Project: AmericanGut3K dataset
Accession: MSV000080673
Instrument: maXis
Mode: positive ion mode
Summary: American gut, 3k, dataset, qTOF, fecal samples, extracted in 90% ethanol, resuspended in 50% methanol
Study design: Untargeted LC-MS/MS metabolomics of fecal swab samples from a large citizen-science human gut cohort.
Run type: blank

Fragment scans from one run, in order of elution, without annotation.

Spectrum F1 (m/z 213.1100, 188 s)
   Ion m/z  Abundance
   213.113        100
   189.009          5
   172.961          6
   167.146          8
   149.938         18
   143.995         12
   116.967          6
    84.957          6

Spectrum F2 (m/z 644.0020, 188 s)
   Ion m/z  Abundance
   644.008        100
   641.504          9
   641.314          6
   640.995         16
   603.032          7
   602.023         21
   587.015          9
   582.026          7
   581.983          7
   520.010          7
   396.951          6
   387.987          5
   347.137          5
   301.939          5
   301.224          8
   286.857          5
   249.047          6
   222.978          5

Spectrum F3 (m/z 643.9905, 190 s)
   Ion m/z  Abundance
   641.500         97
   631.501         64
   602.028        100
   579.507         49
   540.978         53
   540.008         41
   523.165         46
   475.034         46
   465.944         80
   465.772         51
   455.976         41
   437.992         56
   435.997         41
   431.981         53
   392.898         42
   271.939         51
   237.912         41
   225.989         46

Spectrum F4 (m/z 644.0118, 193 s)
   Ion m/z  Abundance
   644.009        100
   641.502          9
   641.005         30
   622.045          6
   603.600          5
   602.027         11
   582.021          7
   570.424          3
   542.899          4
   535.884          4
   534.759          3
   466.846          3
   436.760          3
   414.821          4
   359.236          5
   350.983          3
   339.784          5
   185.961          5

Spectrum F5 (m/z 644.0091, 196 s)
   Ion m/z  Abundance
   644.012        100
   641.011         17
   624.335          7
   602.011         33
   586.122          8
   580.936          9
   465.182          8
   459.858          8
   456.988          7
   402.464          8
   390.985          7
   339.916          8
   339.264          7
   331.021          8
   280.890          7
   245.937          8
   194.933          8
   181.017         10

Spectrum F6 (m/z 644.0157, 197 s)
   Ion m/z  Abundance
   644.007        100
   641.494         16
   641.414         10
   641.002         47
   605.377         10
   573.034          8
   519.002          8
   455.936          7
   424.953          9
   380.248          7
   372.441          7
   343.047          7
   334.939          8
   333.948          8
   289.941          8
   172.991          9
   118.071          8
    79.055          8

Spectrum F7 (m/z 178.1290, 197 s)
   Ion m/z  Abundance
   135.947         29
   135.921         32
   125.094         17
   119.050        100
    91.050         26
    89.059         28

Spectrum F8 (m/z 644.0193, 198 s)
   Ion m/z  Abundance
   641.502         36
   641.091         34
   641.003        100
   622.024         42
   619.172         49
   603.036         52
   602.031         79
   580.875         36
   568.786         34
   534.913         45
   521.443         40
   455.133         38
   453.990         44
   441.157         45
   434.849         47
   375.985         39
   205.969         39
   197.917         35

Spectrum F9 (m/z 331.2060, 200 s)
   Ion m/z  Abundance
   331.210        100
   329.191          6
   324.093          7
   311.949          9
   308.880          6
   300.140          7
   287.871          6
   275.123          4
   270.818          8
   263.055          5
   220.960          5
   196.185          6
   117.069          5

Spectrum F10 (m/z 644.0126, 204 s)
   Ion m/z  Abundance
   644.009        100
   641.837          7
   640.992          9
   615.513          5
   605.274          4
   605.025          4
   603.444          4
   602.012         17
   581.257          9
   557.679          4
   522.006          5
   393.208          4
   384.993          5
   318.176          4
   316.061          4
   224.971          4
   209.968          4
   198.937          5

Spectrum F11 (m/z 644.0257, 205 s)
   Ion m/z  Abundance
   641.497         53
   640.995        100
   622.022         51
   549.151         79
   539.979         49
   533.674         55
   483.225         57
   448.999         45
   435.989         51
   373.970         53
   371.172         62
   357.218         72
   353.804         75
   272.939         79
   190.933         47
   184.802         45
   179.031         57
   110.979         58

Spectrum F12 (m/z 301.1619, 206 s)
   Ion m/z  Abundance
   301.161        100
   299.260          6
   299.139          6
   283.177          8
   281.991          6
   281.198          8
   274.911          8
   256.955          6
   255.931          5
   217.954         10
   212.954          7
   204.925          8
   194.939          8
   184.959          7
   151.061          6
   133.087          6
   123.080          6
    99.985          6

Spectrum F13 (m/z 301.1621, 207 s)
   Ion m/z  Abundance
   301.161        100
   299.145          8
   281.242          8
   279.084          9
   274.892          7
   258.076          9
   255.165         12
   235.956         14
   230.964          9
   227.127          7
   219.982          7
   218.961          9
   208.814         10
   194.939          9
   186.919          7
   132.084         10
    99.984          9
    95.082          8

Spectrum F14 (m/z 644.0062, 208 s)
   Ion m/z  Abundance
   644.013        100
   641.515         13
   641.004         39
   622.034         10
   586.259          6
   549.955          6
   545.133          4
   539.919          5
   524.058          6
   498.270          5
   431.926          4
   412.880          6
   353.036          5
   326.139          6
   318.858          6
   307.968          7
   267.010          6
   185.945          5

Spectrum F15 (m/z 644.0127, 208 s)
   Ion m/z  Abundance
   644.004        100
   642.507          9
   641.501          9
   640.991         16
   601.490          8
   597.966          7
   580.865          5
   532.924          6
   495.924          6
   458.750          6
   368.931          9
   329.037         10
   326.884          6
   317.999          7
   288.264          5
   175.007          5
   142.948          5
    99.992          8

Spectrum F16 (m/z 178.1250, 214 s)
   Ion m/z  Abundance
   178.122        100
   147.026          4
   136.932          6
   119.050         29
    91.055         11

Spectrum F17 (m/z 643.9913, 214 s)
   Ion m/z  Abundance
   641.596         35
   641.268         41
   641.003        100
   640.919         37
   629.337         34
   603.017         39
   602.017         95
   594.425         33
   593.472         53
   569.475         39
   558.909         34
   550.915         38
   452.005         35
   401.961         37
   322.879         33
   286.945         51
   281.030         35
   262.846         52

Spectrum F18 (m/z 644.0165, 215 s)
   Ion m/z  Abundance
   644.013        100
   640.995         26
   618.000         10
   603.013         12
   602.029         18
   601.998          9
   540.008          9
   458.994         15
   400.898          9
   386.857         10
   351.026         11
   318.873          9
   317.998         20
   310.994          9
   294.902         10
   186.973         10
   172.953         11
   147.015          8

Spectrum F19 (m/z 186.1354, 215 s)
   Ion m/z  Abundance
   186.132         22
   181.949          8
   164.109          5
   163.114        100
   162.098          8
   158.932          6
   145.104         23
   136.950          6
   128.947         11
   127.098         21
   126.970          9
   119.997          7
   119.971          7
   119.951         25
   117.979          8
   115.060         11
   101.953         14
    99.065         12

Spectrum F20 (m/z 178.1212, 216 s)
   Ion m/z  Abundance
   178.123        100
   176.077          6
   175.059          8
   167.041          7
   166.991          7
   160.961          7
   156.972          6
   155.974         12
   154.939         10
   137.965          9
   136.930         12
   135.923          6
   132.131          9
   121.060          7
   119.044         22
   109.102          8
    91.055         15

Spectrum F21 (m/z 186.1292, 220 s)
   Ion m/z  Abundance
   186.132         25
   182.134          8
   181.950         11
   181.125         31
   174.081          9
   165.019          7
   163.942          8
   163.174          5
   163.116        100
   160.834          6
   146.962          5
   145.104         19
   145.002          5
   136.951          9
   133.981          7
   127.093          6
   107.053          6
    99.064          8

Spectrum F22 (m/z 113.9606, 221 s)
   Ion m/z  Abundance
   113.964        100
   108.957          8
   100.941         18
    95.081          7
    90.948         37

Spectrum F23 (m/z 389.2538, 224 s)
   Ion m/z  Abundance
   389.253        100
   387.242         13
   372.088          6
   367.994          6
   355.987         11
   348.675          7
   347.207          6
   346.993          5
   332.035          6
   313.121          9
   301.936          7
   289.001          5
   251.077          7
   220.954          7
   207.051          5
   152.979          8
   130.976          5
    94.032          5

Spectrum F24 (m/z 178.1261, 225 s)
   Ion m/z  Abundance
   178.122        100
   133.099          6
   130.953          4
   127.980          7
   121.053          5
   120.053         13
   119.050         44

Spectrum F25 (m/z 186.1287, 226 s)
   Ion m/z  Abundance
   182.132          7
   181.953         19
   181.128         51
   179.975          7
   177.018          6
   175.017          6
   171.004          9
   164.119         16
   164.002          8
   163.940         11
   163.113        100
   149.058          8
   147.087         10
   145.102         15
   141.974          8
   128.095         10
   127.091         14
   123.117          7

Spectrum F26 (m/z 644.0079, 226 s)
   Ion m/z  Abundance
   644.011        100
   641.507         12
   641.268         10
   641.000          7
   634.706          9
   602.006          8
   580.990          7
   527.168         10
   520.003          7
   466.723          7
   357.047          7
   353.831          7
   339.217          9
   336.065         10
   319.966         10
   154.009          8
   149.951          8
   115.945          9

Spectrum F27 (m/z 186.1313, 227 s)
   Ion m/z  Abundance
   186.129         37
   181.126         31
   164.117          7
   163.116        100
   163.080          9
   151.962          5
   145.105         14
   143.956          8
   135.084          6
   134.004          8
   127.092          7
   119.954          7
    99.057          7
    93.036          7
    85.047          8
    83.084          7
    79.019          5
    75.027         12

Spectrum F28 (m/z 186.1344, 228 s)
   Ion m/z  Abundance
   182.132         22
   181.126         38
   175.973          5
   172.971          7
   164.114          6
   163.968          6
   163.117        100
   146.989          7
   146.106          5
   145.103         10
   127.092         21
   117.980         11
   112.008          8
   102.972          6
    95.020         10
    93.036         19
    83.087         13
    75.026          6

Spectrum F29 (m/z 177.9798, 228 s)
   Ion m/z  Abundance
   135.112         53
   125.964         39
   119.048        100
   109.970         55

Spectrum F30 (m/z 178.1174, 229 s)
   Ion m/z  Abundance
   162.001         19
   161.097         24
   159.113         24
   158.948         23
   152.975         23
   119.049        100
   116.984         13

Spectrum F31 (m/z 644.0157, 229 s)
   Ion m/z  Abundance
   641.459         24
   641.002         73
   637.977         22
   602.992         23
   602.025        100
   583.925         22
   579.296         44
   578.966         34
   547.289         23
   527.877         31
   390.813         22
   389.944         47
   338.717         26
   336.951         23
   328.938         24
   305.071         22
   286.866         23
   233.011         26

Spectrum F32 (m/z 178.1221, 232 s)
   Ion m/z  Abundance
   178.125        100
   176.060          6
   166.985          8
   155.982          7
   153.969          8
   138.049          6
   119.047         28
   118.991          6

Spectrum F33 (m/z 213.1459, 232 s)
   Ion m/z  Abundance
   213.148        100
   210.929         10
   208.867          7
   205.937          5
   200.100          6
   194.121          8
   193.926          7
   181.094          6
   166.865          6
   162.009         12
   149.942         10
   144.001         12
   125.983          6
   117.954          6
   109.967          7
   106.963          6
    89.997         12
    84.960          8

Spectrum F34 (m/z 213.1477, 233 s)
   Ion m/z  Abundance
   213.148        100
   202.999          6
   200.024          7
   197.024          8
   195.140          7
   195.116          8
   190.961          9
   189.003         10
   167.015         13
   166.948          6
   164.948          9
   155.974          7
   153.897          7
   149.943          5
    84.964         10

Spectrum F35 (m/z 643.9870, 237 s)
   Ion m/z  Abundance
   641.005         64
   602.025        100
   535.879         53
   523.000         46
   519.966         38
   508.917         39
   464.568         38
   414.968         36
   406.976         42
   372.999         44
   341.395         47
   322.881         54
   286.078         42
   228.081         38
   211.068         44
   190.092         36
   154.940         36
   132.049         49

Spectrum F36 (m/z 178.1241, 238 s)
   Ion m/z  Abundance
   178.124        100
   154.940          7
   148.975          5
   148.895          5
   136.926          4
   133.075          6
   131.083          5
   119.088          7
   119.050         15
    91.057          4
    88.081          9

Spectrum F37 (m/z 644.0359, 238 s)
   Ion m/z  Abundance
   641.498         61
   640.995        100
   640.898         43
   637.001         39
   622.041         40
   608.941         42
   603.867         34
   602.020         35
   600.827         42
   594.831         42
   518.001         34
   383.072         36
   225.743         32
   223.139         52
   214.947         32
   183.068         44
   170.962         34
   115.963         51

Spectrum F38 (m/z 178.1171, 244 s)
   Ion m/z  Abundance
   155.968         19
   154.934         23
   127.002         18
   119.048        100
   118.924         34
    91.052         56

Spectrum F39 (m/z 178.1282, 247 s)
   Ion m/z  Abundance
   165.977         22
   158.963         25
   130.072         22
   121.098         26
   119.050        100
   114.971         30

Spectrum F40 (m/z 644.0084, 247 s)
   Ion m/z  Abundance
   644.013        100
   641.002         23
   624.937          8
   602.016          6
   598.019          7
   596.876          5
   562.828          6
   562.015          9
   531.413          6
   510.085          6
   509.792          6
   496.734          6
   495.008          7
   458.763          7
   399.862          6
   270.895          6
   211.945          6
   133.968          6

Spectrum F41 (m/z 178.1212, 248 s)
   Ion m/z  Abundance
   178.122        100
   149.931         10
   148.900          5
   146.957          7
   133.100          8
   122.055          7
   119.050         18
    98.976          7

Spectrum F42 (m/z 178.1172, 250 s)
   Ion m/z  Abundance
   166.009         36
   154.976         23
   127.982         26
   122.070         28
   119.051        100
   118.953         40
   114.971         28

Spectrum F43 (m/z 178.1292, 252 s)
   Ion m/z  Abundance
   172.954         32
   170.986         37
   168.959         31
   166.916         27
   159.973         39
   143.977         42
   134.014         34
   131.087         30
   125.058         34
   119.050        100
    91.055         86

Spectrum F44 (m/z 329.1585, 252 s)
   Ion m/z  Abundance
   329.158        100
   314.953          9
   310.140         10
   309.958          8
   304.948          8
   290.057          6
   283.169          5
   269.003          7
   219.030          6
   217.116          6
   213.993          6
   200.916          8
   155.101         10
    75.055         10

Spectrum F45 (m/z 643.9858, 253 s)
   Ion m/z  Abundance
   642.016         54
   641.230         24
   641.008        100
   621.966         26
   617.866         28
   604.986         34
   602.519         26
   602.019         24
   563.761         35
   542.975         30
   469.937         28
   458.014         35
   424.004         32
   411.023         29
   384.837         29
   366.071         28
   341.044         27
   288.922         32

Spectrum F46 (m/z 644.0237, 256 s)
   Ion m/z  Abundance
   641.002        100
   623.269         25
   623.033         46
   606.095         37
   602.016         26
   601.902         28
   562.013         38
   538.283         38
   517.941         36
   401.005         31
   394.075         39
   348.770         33
   324.028         25
   301.004         28
   270.926         25
   149.007         31
    99.992         40
    89.061         25

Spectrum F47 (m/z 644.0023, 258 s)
   Ion m/z  Abundance
   641.896         72
   641.006        100
   604.875         85
   591.967         54
   588.155         82
   566.115         90
   509.682         69
   476.294         74
   474.003         59
   353.010         59
   310.030         62
   284.963         72
   283.037         64
   280.983         67
   254.929         59
   245.949         69
   219.002         56
   208.966         67

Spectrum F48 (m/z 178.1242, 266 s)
   Ion m/z  Abundance
   178.124        100
   169.002          7
   154.027          4
   140.055         10
   120.058         11
   119.051         12
   102.973          6

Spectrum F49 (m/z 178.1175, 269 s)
   Ion m/z  Abundance
   173.968         46
   172.942         54
   167.023         37
   143.084         62
   136.075         58
   135.947         46
   119.052         69
   118.918         33
    91.053        100

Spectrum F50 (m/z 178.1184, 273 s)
   Ion m/z  Abundance
   178.122        100
   172.952          5
   155.983         14
   137.921          5
   135.923         10
   119.050         22
    91.054          8

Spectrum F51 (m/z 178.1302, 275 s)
   Ion m/z  Abundance
   155.978         68
   120.058         34
   119.048        100
   114.967         31
    91.051         27

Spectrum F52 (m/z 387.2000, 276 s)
   Ion m/z  Abundance
   387.198        100
   385.288         15
   379.122          6
   371.223          7
   367.894          5
   356.998         10
   355.233          5
   344.127          5
   341.177         19
   332.785          7
   297.981          7
   225.193          5
   208.858          6
   208.173          7
   185.951          8
   183.052          5
   178.967          6
   133.085          6

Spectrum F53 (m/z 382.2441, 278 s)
   Ion m/z  Abundance
   382.245         28
   377.360         10
   365.211         10
   339.024          8
   337.215          8
   334.995          9
   316.861          9
   299.135         10
   291.989          8
   270.921          7
   254.116          9
   208.214          8
   203.124         12
   145.086         10
   133.970          9
   131.086          9
   125.035          8
    87.043        100

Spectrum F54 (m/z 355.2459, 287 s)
   Ion m/z  Abundance
   355.247        100
   337.221          9
   336.103          7
   319.213          7
   307.185          7
   304.188          8
   297.139          6
   288.930          7
   231.984          6
   208.859          6
   195.840          8
   179.117         13
   173.064          8
   161.008         11
   149.112         12
   131.088          9
   129.070          7
    95.013          7

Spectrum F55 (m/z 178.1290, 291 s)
   Ion m/z  Abundance
   172.958         27
   169.075         26
   167.022         35
   155.963         36
   155.933         23
   154.944         65
   146.959         37
   128.950         45
   120.052         40
   119.048        100

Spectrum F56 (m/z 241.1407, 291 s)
   Ion m/z  Abundance
   241.141        100
   117.071         76
    95.085         92

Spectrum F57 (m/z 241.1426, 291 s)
   Ion m/z  Abundance
   241.143        100
   234.939         11
   217.965         13
   185.108         18
   182.995         16
   135.902         14
   123.084         18

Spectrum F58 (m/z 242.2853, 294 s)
   Ion m/z  Abundance
   242.288        100
   240.269          7
   231.124          7
   218.984          4
   215.018          5
   149.097          6
   135.116          5
   135.077          5
    81.069          7

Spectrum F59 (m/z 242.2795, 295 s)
   Ion m/z  Abundance
   215.026         78
   209.152        100
   201.138         69
   198.120         81
   177.112         94
   172.953         91
   159.092         88
   142.157         53
   135.086         66
    84.958         53

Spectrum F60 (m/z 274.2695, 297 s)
   Ion m/z  Abundance
   268.948         67
   260.920         67
   255.922         61
   251.887         64
   248.046         73
   230.003         73
   221.186         61
   213.947         88
   211.941         52
   207.002         97
   172.948         73
   106.088         85
    84.958        100
